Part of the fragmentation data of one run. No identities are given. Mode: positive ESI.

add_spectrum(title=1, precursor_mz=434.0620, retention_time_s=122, peaks=[(302.092, 100), (58.066, 68), (248.082, 67), (249.029, 57), (205.040, 54), (187.052, 47), (72.081, 41), (206.047, 33), (258.103, 23), (287.069, 13), (303.094, 12), (230.070, 12), (215.061, 11), (207.018, 10), (158.997, 9), (411.841, 9), (202.039, 8), (214.039, 7), (231.018, 7)])

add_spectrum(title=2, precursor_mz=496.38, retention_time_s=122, peaks=[(104.107, 100), (184.073, 72), (496.384, 24), (140.052, 7), (312.946, 6), (99.916, 5)])

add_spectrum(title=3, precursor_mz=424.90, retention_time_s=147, peaks=[(220.934, 100), (90.977, 75), (288.921, 29), (221.938, 5), (107.967, 5), (158.964, 4)])

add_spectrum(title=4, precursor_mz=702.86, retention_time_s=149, peaks=[(226.951, 100), (362.926, 22), (158.964, 14), (430.913, 8), (294.938, 6)])

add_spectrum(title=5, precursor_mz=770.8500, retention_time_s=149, peaks=[(226.951, 100), (158.964, 16), (362.926, 15), (90.977, 11), (294.938, 4)])

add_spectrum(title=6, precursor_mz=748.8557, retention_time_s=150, peaks=[(226.951, 100), (272.944, 49), (158.964, 28), (90.977, 23), (340.931, 11), (273.946, 8), (408.919, 6)])

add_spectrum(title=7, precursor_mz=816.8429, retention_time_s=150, peaks=[(226.951, 100), (272.944, 42), (158.964, 21), (90.977, 17), (340.931, 11), (408.918, 9), (273.946, 7)])

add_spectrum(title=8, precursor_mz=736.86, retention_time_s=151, peaks=[(226.951, 100), (362.925, 42), (430.913, 39), (158.964, 30), (498.900, 9), (294.938, 7), (566.888, 5)])

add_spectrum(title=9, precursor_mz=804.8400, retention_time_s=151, peaks=[(226.951, 100), (430.913, 60), (362.926, 51), (158.964, 27), (498.901, 20), (566.888, 16), (294.938, 8), (634.875, 7), (431.916, 4)])

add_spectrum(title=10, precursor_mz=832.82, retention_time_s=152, peaks=[(288.921, 100), (226.951, 18), (424.896, 11), (356.908, 10), (90.977, 9), (158.964, 6), (220.934, 6), (289.924, 5)])

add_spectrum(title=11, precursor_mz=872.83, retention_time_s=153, peaks=[(226.951, 100), (430.913, 68), (362.925, 53), (158.964, 27), (566.888, 26), (498.901, 26), (634.875, 14), (702.863, 11), (294.938, 8), (431.917, 5), (770.850, 4)])

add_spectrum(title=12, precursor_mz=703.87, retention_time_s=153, peaks=[(226.951, 100), (362.926, 22), (158.964, 17), (430.914, 9), (294.938, 6), (227.955, 5)])

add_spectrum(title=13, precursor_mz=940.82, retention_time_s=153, peaks=[(226.951, 100), (430.913, 71), (362.925, 53), (566.888, 35), (498.900, 31), (158.964, 28), (634.875, 25), (702.862, 24), (770.850, 12), (294.938, 8), (431.916, 5), (838.838, 4)])

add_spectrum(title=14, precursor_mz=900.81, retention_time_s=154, peaks=[(288.921, 100), (424.896, 25), (226.951, 20), (356.909, 15), (90.977, 9), (158.964, 7), (289.925, 5), (220.934, 4)])

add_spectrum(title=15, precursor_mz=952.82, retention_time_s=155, peaks=[(226.951, 100), (272.944, 28), (408.918, 25), (158.964, 15), (340.931, 15), (90.977, 15), (362.926, 15), (409.920, 4), (273.945, 4)])

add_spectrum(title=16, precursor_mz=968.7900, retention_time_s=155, peaks=[(288.921, 100), (424.896, 94), (356.908, 24), (226.951, 22), (492.884, 19), (560.869, 7), (220.934, 7), (362.925, 7), (430.913, 6), (425.900, 6), (158.964, 6)])

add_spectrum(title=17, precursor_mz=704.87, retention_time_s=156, peaks=[(226.951, 100), (227.954, 24), (158.964, 22), (90.977, 18), (228.955, 12), (362.925, 7)])

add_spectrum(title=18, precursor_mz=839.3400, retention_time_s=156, peaks=[(226.951, 100), (362.926, 66), (430.913, 42), (158.964, 14), (294.938, 13), (498.901, 8), (566.888, 5), (363.929, 4)])

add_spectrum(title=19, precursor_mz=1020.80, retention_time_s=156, peaks=[(226.951, 100), (408.918, 27), (90.977, 24), (158.964, 23), (272.944, 21), (362.925, 20), (340.931, 12), (430.913, 9), (409.920, 5), (294.938, 5)])

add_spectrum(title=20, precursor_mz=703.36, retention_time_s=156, peaks=[(226.951, 100), (362.926, 22), (158.964, 16), (430.913, 10), (294.938, 6), (227.954, 5)])

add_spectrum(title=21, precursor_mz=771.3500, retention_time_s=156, peaks=[(226.951, 100), (362.925, 34), (430.913, 17), (158.964, 16), (294.938, 7), (227.954, 4)])

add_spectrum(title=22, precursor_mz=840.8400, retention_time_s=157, peaks=[(226.951, 100), (362.926, 52), (430.913, 34), (363.929, 16), (158.964, 16), (227.954, 14), (431.916, 11), (294.938, 11), (364.930, 8), (228.955, 7), (432.917, 6), (498.900, 6), (566.886, 5)])

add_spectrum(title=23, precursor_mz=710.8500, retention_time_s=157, peaks=[(226.951, 100), (242.925, 49), (362.925, 47), (430.913, 42), (158.964, 27), (378.899, 14), (106.951, 13), (174.938, 12), (446.887, 11), (498.900, 9), (294.938, 7), (566.888, 5), (310.912, 4)])

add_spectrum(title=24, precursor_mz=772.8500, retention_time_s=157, peaks=[(226.951, 100), (158.964, 20), (227.954, 18), (90.977, 16), (362.925, 14), (228.955, 8), (294.938, 4)])

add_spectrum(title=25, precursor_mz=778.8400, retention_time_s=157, peaks=[(226.951, 100), (430.913, 68), (362.925, 56), (242.925, 52), (158.964, 27), (378.899, 21), (446.887, 20), (498.901, 19), (566.888, 16), (174.938, 13), (294.938, 8), (310.911, 6), (634.874, 5), (431.917, 5), (514.874, 5)])

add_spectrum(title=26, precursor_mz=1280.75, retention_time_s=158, peaks=[(226.951, 100), (430.913, 55), (362.925, 44), (702.862, 39), (770.849, 39), (838.837, 33), (566.888, 29), (906.824, 29), (634.875, 24), (498.900, 22), (974.811, 22), (1042.799, 18), (1110.787, 14), (1178.775, 8), (294.938, 6), (1246.760, 5), (907.829, 5), (703.864, 4), (771.856, 4), (839.845, 4)])

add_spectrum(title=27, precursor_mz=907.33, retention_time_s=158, peaks=[(226.951, 100), (362.925, 68), (430.913, 56), (158.964, 13), (294.938, 12), (498.900, 11), (566.888, 9), (634.875, 6), (702.863, 5), (431.917, 4), (363.929, 4)])

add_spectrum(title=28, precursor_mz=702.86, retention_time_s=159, peaks=[(226.951, 100), (362.926, 22), (158.964, 16), (430.913, 8), (294.938, 6)])

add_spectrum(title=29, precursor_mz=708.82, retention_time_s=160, peaks=[(300.895, 100), (368.882, 48), (232.907, 28), (436.870, 14), (90.977, 9), (158.964, 6), (226.951, 4)])

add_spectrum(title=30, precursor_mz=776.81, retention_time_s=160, peaks=[(300.895, 100), (368.882, 75), (436.869, 35), (232.907, 20), (90.977, 14), (158.964, 9), (226.951, 8), (504.857, 5)])

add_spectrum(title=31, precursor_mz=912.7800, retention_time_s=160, peaks=[(436.870, 100), (368.882, 92), (300.895, 78), (504.857, 43), (90.977, 22), (226.951, 20), (158.964, 16), (232.908, 12), (437.872, 5), (572.847, 5), (242.925, 5), (106.951, 4)])

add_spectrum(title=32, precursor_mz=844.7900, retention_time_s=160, peaks=[(300.895, 100), (368.882, 97), (436.869, 74), (90.977, 22), (226.951, 17), (232.908, 17), (158.964, 16), (504.857, 16), (242.925, 6), (106.951, 4), (437.873, 4)])

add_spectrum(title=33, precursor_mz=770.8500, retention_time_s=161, peaks=[(226.951, 100), (362.926, 32), (158.964, 14), (430.913, 13), (294.938, 8)])

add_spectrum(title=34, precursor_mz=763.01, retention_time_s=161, peaks=[(226.951, 100), (491.060, 60), (218.919, 39), (90.977, 31), (158.964, 31), (559.047, 27), (216.922, 16), (354.895, 16), (492.063, 13), (227.954, 8), (362.926, 6), (560.053, 5), (352.897, 5)])

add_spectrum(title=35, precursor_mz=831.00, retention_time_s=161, peaks=[(226.951, 100), (491.059, 48), (218.919, 37), (559.047, 31), (90.977, 24), (158.964, 23), (354.894, 22), (216.923, 16), (362.924, 12), (422.879, 11), (352.896, 11), (492.062, 8), (227.954, 7), (560.050, 5), (294.937, 5)])

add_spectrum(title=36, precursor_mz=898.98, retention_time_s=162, peaks=[(226.951, 100), (90.977, 92), (216.922, 66), (158.964, 63), (80.948, 42), (218.919, 41), (559.047, 32), (491.055, 22), (354.894, 18), (82.945, 18), (392.795, 6), (96.922, 6), (227.955, 5), (560.049, 5), (352.896, 5), (208.891, 4)])

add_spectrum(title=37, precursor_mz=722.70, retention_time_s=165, peaks=[(256.820, 100), (254.823, 85), (80.948, 60), (216.923, 52), (96.922, 28), (196.865, 26), (198.862, 21), (258.818, 20), (266.850, 12), (82.945, 11), (218.920, 11), (314.777, 10), (206.893, 9), (138.906, 9), (98.920, 9), (226.951, 9), (370.739, 8), (208.890, 8), (112.896, 7), (264.853, 7), (312.782, 7), (372.740, 6), (276.877, 6), (82.988, 5), (200.860, 5), (90.977, 5)])

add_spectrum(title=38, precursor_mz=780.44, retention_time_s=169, peaks=[(430.696, 100), (256.820, 76), (372.737, 68), (254.823, 67), (432.693, 59), (488.655, 51), (490.652, 41), (314.779, 40), (428.699, 37), (196.865, 31), (370.740, 30), (374.735, 29), (312.782, 27), (198.862, 23), (549.019, 22), (548.610, 19), (546.612, 19), (258.817, 18), (486.659, 12), (316.776, 11), (491.058, 10), (606.569, 7), (780.441, 7), (604.574, 6), (664.528, 5), (138.907, 4), (434.691, 4), (778.448, 4)])

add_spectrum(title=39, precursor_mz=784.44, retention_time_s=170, peaks=[(432.693, 100), (256.820, 85), (374.734, 63), (549.018, 62), (434.690, 62), (258.817, 58), (491.059, 52), (430.696, 48), (372.737, 46), (490.651, 45), (551.016, 40), (314.779, 40), (254.823, 38), (198.862, 37), (316.776, 36), (376.732, 30), (550.607, 25), (196.865, 20), (488.655, 15), (550.021, 14), (200.859, 14), (548.612, 14), (436.686, 14), (492.062, 11), (312.782, 11), (318.772, 11), (370.740, 10), (552.604, 10), (260.815, 9), (784.439, 9), (608.568, 9), (552.019, 7), (608.976, 7), (782.439, 6), (428.699, 6), (378.727, 5)])

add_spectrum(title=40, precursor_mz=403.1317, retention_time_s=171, peaks=[(403.132, 100), (345.126, 13), (359.141, 2), (313.136, 2), (346.130, 2), (301.136, 2), (200.053, 1), (244.078, 1), (299.121, 1), (70.066, 1), (315.152, 1)])

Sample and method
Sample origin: Theonella swinhoei
MS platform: Q Exactive
Preparation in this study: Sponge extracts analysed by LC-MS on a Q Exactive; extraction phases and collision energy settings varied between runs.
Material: sponge tissue
Project: Theonella swinhoei (white chemotype)
